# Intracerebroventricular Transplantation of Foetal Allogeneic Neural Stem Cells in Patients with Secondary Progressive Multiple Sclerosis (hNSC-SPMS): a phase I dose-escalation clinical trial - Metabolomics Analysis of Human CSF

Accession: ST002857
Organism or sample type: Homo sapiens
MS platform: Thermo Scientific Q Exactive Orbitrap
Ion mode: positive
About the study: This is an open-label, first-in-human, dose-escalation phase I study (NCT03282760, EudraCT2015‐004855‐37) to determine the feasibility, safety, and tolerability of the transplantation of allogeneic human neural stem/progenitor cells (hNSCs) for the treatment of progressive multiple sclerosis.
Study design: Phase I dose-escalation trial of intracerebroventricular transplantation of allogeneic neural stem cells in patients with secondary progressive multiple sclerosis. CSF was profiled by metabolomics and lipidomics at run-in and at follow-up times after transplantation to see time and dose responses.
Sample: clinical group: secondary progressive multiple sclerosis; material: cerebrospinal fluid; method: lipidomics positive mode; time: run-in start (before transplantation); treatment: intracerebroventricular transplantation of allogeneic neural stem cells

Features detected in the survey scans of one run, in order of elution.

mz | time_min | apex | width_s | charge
326.094 | 4.78 | 1.1e5 | 4 | -
177.080 | 4.78 | 9.8e4 | 7 | -
342.072 | 4.78 | 9.6e4 | 4 | -
158.049 | 4.78 | 8.6e4 | 7 | -
143.055 | 4.78 | 8.2e4 | 7 | -
140.986 | 4.78 | 8.1e4 | 8 | -
201.097 | 4.78 | 8.1e4 | 7 | -
217.112 | 4.78 | 7.6e4 | 5 | -
260.154 | 4.78 | 7.3e4 | 7 | -
305.110 | 4.78 | 7.1e4 | 4 | -
216.091 | 4.78 | 6.9e4 | 7 | -
180.045 | 4.78 | 6.7e4 | 7 | -
176.983 | 4.78 | 6.6e4 | 8 | -
160.017 | 4.78 | 6.5e4 | 7 | -
179.077 | 4.78 | 5.7e4 | 7 | -
142.035 | 4.78 | 5.7e4 | 8 | -
277.169 | 4.78 | 5.2e4 | 5 | -
235.238 | 4.78 | 5.1e4 | 7 | -
158.973 | 4.78 | 5.0e4 | 8 | -
261.155 | 4.78 | 4.8e4 | 9 | -
179.048 | 4.78 | 4.7e4 | 7 | -
195.054 | 4.78 | 4.5e4 | 7 | -
238.061 | 4.78 | 4.1e4 | 7 | -
237.064 | 4.78 | 4.1e4 | 8 | -
279.112 | 4.78 | 4.1e4 | 7 | -
496.340 | 4.78 | 4.0e4 | 5 | -
258.138 | 4.78 | 3.9e4 | 5 | -
217.075 | 4.78 | 3.8e4 | 5 | -
201.109 | 4.78 | 3.2e4 | 5 | -
284.331 | 4.78 | 2.6e4 | 5 | -
368.426 | 4.78 | 2.1e4 | 5 | -
178.050 | 4.80 | 1.6e5 | 7 | -
220.028 | 4.80 | 1.5e5 | 5 | -
141.984 | 4.80 | 1.4e5 | 5 | -
161.015 | 4.80 | 1.2e5 | 7 | -
181.015 | 4.80 | 1.1e5 | 5 | -
155.996 | 4.80 | 1.1e5 | 7 | -
175.985 | 4.80 | 1.1e5 | 5 | -
197.022 | 4.80 | 9.1e4 | 5 | -
241.036 | 4.80 | 9.1e4 | 5 | -
157.975 | 4.80 | 8.0e4 | 5 | -
140.996 | 4.80 | 6.6e4 | 7 | -
216.053 | 4.80 | 6.3e4 | 7 | -
160.007 | 4.80 | 5.9e4 | 7 | -
175.001 | 4.80 | 5.3e4 | 4 | -
183.010 | 4.80 | 5.2e4 | 7 | -
182.022 | 4.80 | 5.0e4 | 5 | -
257.933 | 4.80 | 3.9e4 | 5 | -
177.981 | 4.80 | 3.9e4 | 5 | -
261.181 | 4.80 | 3.6e4 | 7 | -
216.028 | 4.80 | 3.4e4 | 7 | -
202.228 | 4.80 | 2.8e4 | 5 | -
247.167 | 4.83 | 1.1e5 | 10 | -
280.955 | 4.83 | 4.6e4 | 7 | -
146.165 | 4.83 | 4.0e4 | 5 | -
284.870 | 4.83 | 1.4e4 | 7 | -
154.120 | 4.85 | 4.0e4 | 9 | -
140.105 | 4.85 | 3.3e4 | 9 | -
164.921 | 4.87 | 5.3e4 | 10 | -
233.150 | 4.87 | 1.8e4 | 7 | -
313.025 | 4.87 | 1.3e4 | 7 | -
306.852 | 4.87 | 1.2e4 | 7 | -
522.185 | 4.87 | 1.2e4 | 5 | -
278.180 | 4.89 | 1.2e4 | 7 | -
